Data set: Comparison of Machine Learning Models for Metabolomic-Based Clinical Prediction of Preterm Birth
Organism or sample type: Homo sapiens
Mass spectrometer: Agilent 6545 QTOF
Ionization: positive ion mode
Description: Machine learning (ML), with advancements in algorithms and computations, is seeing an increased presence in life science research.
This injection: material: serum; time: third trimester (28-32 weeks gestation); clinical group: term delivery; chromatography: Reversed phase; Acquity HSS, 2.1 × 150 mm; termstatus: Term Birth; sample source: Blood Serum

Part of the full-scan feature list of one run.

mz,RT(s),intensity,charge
187.095,196,1.4e5,1
305.147,196,2.1e4,1
140.143,196,5.6e3,1
169.084,196,2.1e4,1
404.215,196,4.9e3,1
229.068,197,3.3e4,1
332.206,197,9.3e3,1
258.170,198,4.9e3,1
199.094,199,5.5e3,1
81.521,199,4.2e3,-
211.094,199,8.4e3,-
181.084,199,4.4e3,-
243.083,200,4.0e3,1
582.298,200,5.0e3,1
323.157,201,4.7e3,1
185.079,201,3.8e4,1
207.060,201,2.1e4,1
127.075,201,9.7e3,1
247.049,202,4.2e3,-
241.104,202,4.0e3,1
224.090,203,9.0e4,1
243.183,203,1.1e4,2
215.089,203,5.6e3,1
485.357,203,4.0e3,1
197.079,203,4.1e4,1
303.141,204,1.9e4,1
223.108,204,7.8e3,-
261.131,205,9.0e4,1
187.088,205,4.5e3,-
293.147,205,5.1e3,-
157.084,206,4.8e5,1
135.101,206,5.1e3,1
183.063,206,1.9e4,1
372.188,206,5.1e3,-
181.072,206,4.6e4,1
227.088,206,7.5e3,1
416.216,207,9.7e4,1
263.137,207,2.3e4,1
221.170,208,8.9e3,2
205.098,208,6.7e5,1
188.071,208,6.6e5,1
434.226,208,8.4e4,1
146.060,208,2.1e4,1
144.081,208,1.7e4,1
118.065,208,1.5e4,1
159.092,208,1.4e4,1
227.082,208,1.1e4,1
409.187,208,4.8e3,1
390.199,208,4.5e3,1
132.080,208,1.0e4,1
170.060,208,6.5e3,1
394.233,208,4.0e3,1
209.078,209,3.9e3,1
305.157,210,1.9e5,1
219.110,210,7.2e3,1
223.057,210,6.4e3,1
114.091,210,4.9e3,1
183.099,211,6.6e3,1
231.120,212,1.2e4,1
233.063,212,4.7e3,1
217.097,212,1.4e4,1
199.157,212,6.3e3,2
241.104,212,6.1e3,1
445.241,212,4.7e3,1
237.159,212,4.6e3,1
506.246,213,4.8e3,1
144.174,213,9.4e3,1
153.052,214,6.2e3,-
175.034,214,1.1e5,1
305.097,214,2.3e4,1
327.078,214,2.3e4,1
150.044,214,8.0e3,2
113.060,214,7.4e3,-
261.064,214,3.9e3,1
169.017,215,1.2e4,1
105.526,215,1.1e4,-
299.080,215,5.4e3,1
261.124,215,5.2e3,1
227.089,215,7.0e4,1
241.155,215,6.1e4,1
151.032,215,2.7e4,1
251.175,215,2.6e4,1
300.217,216,1.5e4,1
103.089,216,1.4e4,-
121.089,216,1.1e4,1
542.294,216,5.4e3,-
432.209,216,4.3e3,-
201.110,217,3.0e4,1
181.084,217,9.9e3,-
239.089,217,5.0e3,1
199.094,218,8.5e3,1
183.063,218,6.3e3,1
114.092,220,3.9e5,1
379.194,220,1.6e5,1
136.074,220,1.3e5,1
249.157,220,4.9e3,1
227.175,220,4.9e3,1
102.091,220,4.5e3,-
277.152,222,8.4e4,1
256.190,222,1.9e4,1
255.170,222,4.4e3,-
305.157,223,2.9e4,1
195.099,223,8.1e3,1
213.110,223,8.9e3,1
231.121,224,1.3e4,1
245.045,224,5.6e3,1
141.091,224,8.9e4,1
123.081,224,1.7e4,1
95.086,224,1.3e4,1
101.530,224,1.1e4,-
131.049,224,8.5e3,-
180.578,224,4.4e3,-
225.044,224,6.1e3,1
200.164,224,5.3e3,1
163.073,224,4.8e3,1
122.044,224,4.5e3,-
227.089,225,2.4e4,1
374.205,226,3.3e4,1
159.113,226,4.0e3,-
261.121,227,4.8e4,1
233.126,227,4.8e3,1
225.110,228,9.8e3,-
453.245,230,1.2e4,2
196.040,230,6.5e3,1
179.068,230,1.2e4,1
430.230,230,7.2e3,-
271.115,230,6.3e3,1
545.293,230,5.9e3,1
229.104,230,5.4e3,1
130.159,230,9.5e4,1
211.094,231,5.7e4,1
527.283,231,5.0e4,1
247.144,231,1.2e4,1
239.089,231,1.0e4,1
181.084,231,4.4e3,-
209.079,231,1.5e4,1
269.126,231,5.6e3,1
275.146,232,1.1e4,1
202.180,233,1.1e5,1
193.047,234,5.4e3,1
212.128,234,1.6e4,1
253.155,234,6.5e3,1
201.110,235,4.2e4,1
374.204,236,7.7e3,1
171.113,236,4.4e3,1
316.212,236,2.3e5,1
125.060,236,7.0e3,1
122.097,236,4.5e3,-
234.111,236,3.1e5,1
225.159,236,4.1e3,1
122.060,237,3.3e4,1
239.126,237,2.9e4,1
349.183,237,2.8e4,1
277.152,237,2.1e4,1
192.063,238,5.3e3,1
291.167,238,6.3e3,1
515.283,239,6.2e3,1
261.121,239,4.4e4,1
217.097,239,2.2e4,1
223.094,239,2.2e4,1
175.034,239,7.9e3,1
144.081,239,7.4e3,1
195.089,240,1.8e5,1
656.362,240,1.1e4,1
154.123,242,1.8e4,1
239.089,242,4.2e3,1
700.388,242,4.0e3,1
638.352,242,4.5e4,1
197.079,242,2.8e4,1
245.135,242,1.1e4,1
275.146,243,1.8e4,1
156.081,243,1.3e4,-
167.068,243,5.0e3,1
272.186,244,2.4e5,1
485.273,244,3.6e4,1
195.098,244,4.1e4,-
242.175,244,1.7e4,1
182.079,245,1.7e4,1
388.220,245,7.5e4,1
299.146,245,6.5e3,1
366.238,245,4.0e3,1
541.299,246,8.0e3,1
213.110,246,2.2e5,1
209.078,246,1.0e4,1
319.172,247,6.2e3,1
171.099,247,2.2e4,-
265.122,248,2.3e4,1
89.507,248,8.5e3,-
264.125,248,3.9e3,-
193.084,249,4.4e3,1
393.209,249,2.6e4,1
344.194,249,5.3e3,1
388.221,250,1.8e5,1
366.238,250,8.6e3,1
213.073,251,5.5e3,1
539.269,252,6.7e3,2
215.126,253,8.8e5,1
277.096,253,2.1e4,1
596.341,254,2.4e4,1
239.126,254,5.4e4,1
269.136,254,4.3e3,1
749.420,254,3.9e4,1
603.791,255,2.9e4,2
402.236,255,5.0e3,1
510.758,255,7.6e3,2
116.049,255,7.6e3,-
652.367,255,7.0e3,-
767.430,256,1.4e4,1
675.817,256,3.2e4,2
686.807,256,3.9e3,2
632.301,256,1.0e4,2
223.144,257,4.9e3,1
289.162,257,1.3e4,1
319.173,258,5.7e4,1
175.034,258,5.7e3,-
238.180,258,4.0e3,1
234.110,259,1.4e4,1
256.190,259,5.4e3,1
237.110,259,3.7e4,1
596.341,259,3.1e4,1
437.235,259,2.2e4,1
860.488,259,2.2e4,1
878.498,260,8.4e3,1
174.068,260,7.4e3,1
251.125,261,9.6e3,1
744.321,261,6.7e3,2
501.872,261,6.6e3,3
489.223,261,5.2e3,3
733.331,261,4.9e4,2
156.081,261,1.5e4,1
196.095,262,6.0e3,1
253.105,263,7.2e3,1
763.435,263,5.0e3,1
499.289,264,1.1e5,1
477.306,265,4.4e3,-
971.556,266,1.1e4,-
223.094,266,7.5e3,1
402.236,266,7.5e3,1
111.117,266,4.4e3,1
275.137,267,5.3e3,1
707.409,268,2.0e4,1
972.559,268,4.9e3,1
455.262,268,5.4e3,1
481.261,268,1.5e4,1
174.128,269,5.0e3,-
245.136,270,1.9e4,1
358.243,270,9.6e3,1
241.104,270,6.0e3,1
363.199,270,8.9e4,1
197.079,270,3.7e4,1
333.188,270,1.2e4,1
818.477,272,1.2e4,1
566.330,272,4.0e3,1
199.094,273,3.8e4,1
513.303,273,6.9e3,-
279.170,273,1.8e4,1
235.094,274,4.4e4,1
610.358,275,1.6e5,1
588.374,275,4.2e3,1
211.094,275,6.0e3,-
239.126,276,2.1e4,1
257.136,276,6.6e3,1
525.288,276,8.9e3,1
259.151,276,7.6e3,-
929.545,277,4.9e3,-
117.549,277,5.8e3,-
177.101,278,8.3e5,1
155.118,278,7.3e4,1
331.210,278,2.1e4,1
128.107,278,4.1e3,-
239.088,278,4.1e3,1
225.073,279,4.2e3,1
255.120,279,8.1e3,1
195.099,280,7.7e3,-
407.225,281,7.4e4,1
402.269,281,9.0e3,1
377.214,281,8.1e3,1
721.426,282,7.9e4,1
471.196,282,1.0e4,1
257.136,283,1.6e4,1
269.099,283,1.5e4,1
267.120,283,1.2e4,1
229.107,283,4.0e3,1
397.159,283,7.1e3,1
386.204,283,3.9e3,1
569.313,284,5.2e3,1
313.155,284,2.1e5,1
256.191,284,8.2e3,1
120.081,284,5.9e3,-
303.177,284,7.1e3,1
624.372,285,7.3e3,1
832.494,286,4.4e4,1
735.439,286,6.1e3,1
126.091,288,4.2e3,-
253.105,288,1.7e4,1
269.136,289,6.8e3,1
139.075,289,1.7e4,1
451.251,290,4.2e4,1
446.295,290,5.2e3,1
241.104,291,1.2e4,1
421.240,291,4.4e3,1
194.115,291,4.7e3,1
943.561,292,2.1e4,1
225.074,292,1.4e4,1
116.107,292,4.3e4,1
225.110,292,4.0e3,1
239.126,295,1.8e4,1
347.203,295,1.2e4,1
243.120,296,4.8e3,-
495.277,297,1.6e4,1
191.068,297,1.1e4,1
213.147,299,1.3e4,1
193.084,303,3.4e4,1
235.094,303,4.9e3,1
255.120,303,1.6e4,1
205.084,303,1.2e4,1
271.151,305,2.4e4,1
539.303,305,5.2e3,1
221.115,305,4.6e3,1
391.229,305,9.7e3,-
128.107,306,2.7e4,1
273.168,306,4.0e5,1
251.185,306,6.2e3,1
335.137,306,4.2e3,-
207.063,308,5.1e3,1
142.122,312,3.2e4,1
251.125,313,8.2e3,-
190.081,313,4.1e3,1
188.084,313,1.6e4,-
435.255,313,6.6e3,1
207.099,313,4.3e3,-
271.115,314,1.1e4,1
230.145,315,1.6e4,1
239.089,315,9.1e3,1
229.142,316,2.1e5,-
130.123,316,7.5e3,-
709.776,316,5.2e3,2
698.785,316,5.0e3,2
271.152,318,6.8e4,1
261.110,319,6.3e3,1
227.125,322,5.0e3,1
361.219,323,7.2e3,-
285.130,324,6.6e3,1
111.080,325,9.3e3,-
193.084,325,2.7e4,1
219.099,325,5.1e3,1
237.110,326,4.2e3,1
185.115,327,2.7e5,1
313.161,330,1.3e4,1
405.245,330,9.5e3,-
255.120,332,1.5e4,1
257.137,335,2.9e5,1
449.271,336,7.7e3,1
249.109,337,4.9e3,1
285.167,337,7.3e3,1
221.078,337,4.4e3,1
135.555,338,5.2e3,-
275.080,338,5.1e3,1
173.117,338,2.6e4,1
210.101,338,1.5e4,2
305.161,338,4.5e3,2
188.001,338,4.1e3,1
195.099,339,3.5e4,1
251.139,341,2.2e4,1
179.104,342,9.6e3,1
128.107,342,5.2e3,1
493.297,343,5.8e3,-
229.141,344,6.2e4,1
287.146,344,2.3e4,1
245.174,346,4.0e3,1
285.167,346,1.9e5,1
255.120,346,5.2e4,1
205.060,347,2.7e4,1
331.209,347,2.3e4,1
537.323,348,3.9e3,1
221.115,349,1.0e4,-
249.109,349,4.7e3,1
275.080,351,2.8e4,1
188.000,351,7.9e3,1
247.085,351,7.3e3,1
291.052,351,4.4e3,-
305.162,351,2.3e5,2
210.102,351,1.9e5,2
465.201,351,5.9e4,1
173.118,351,4.8e4,1
213.110,351,4.2e4,1
434.159,351,1.6e4,1
218.088,351,1.2e4,2
482.190,351,8.7e3,1
337.094,351,8.3e3,1
405.205,351,5.9e3,1
292.070,351,5.4e3,1
455.171,351,4.1e3,1
191.128,351,6.3e3,-
99.080,351,5.7e3,1
135.555,353,1.2e4,-
239.125,354,7.6e3,1
131.001,354,5.4e3,-
130.123,354,6.4e4,1
221.115,355,2.6e4,1
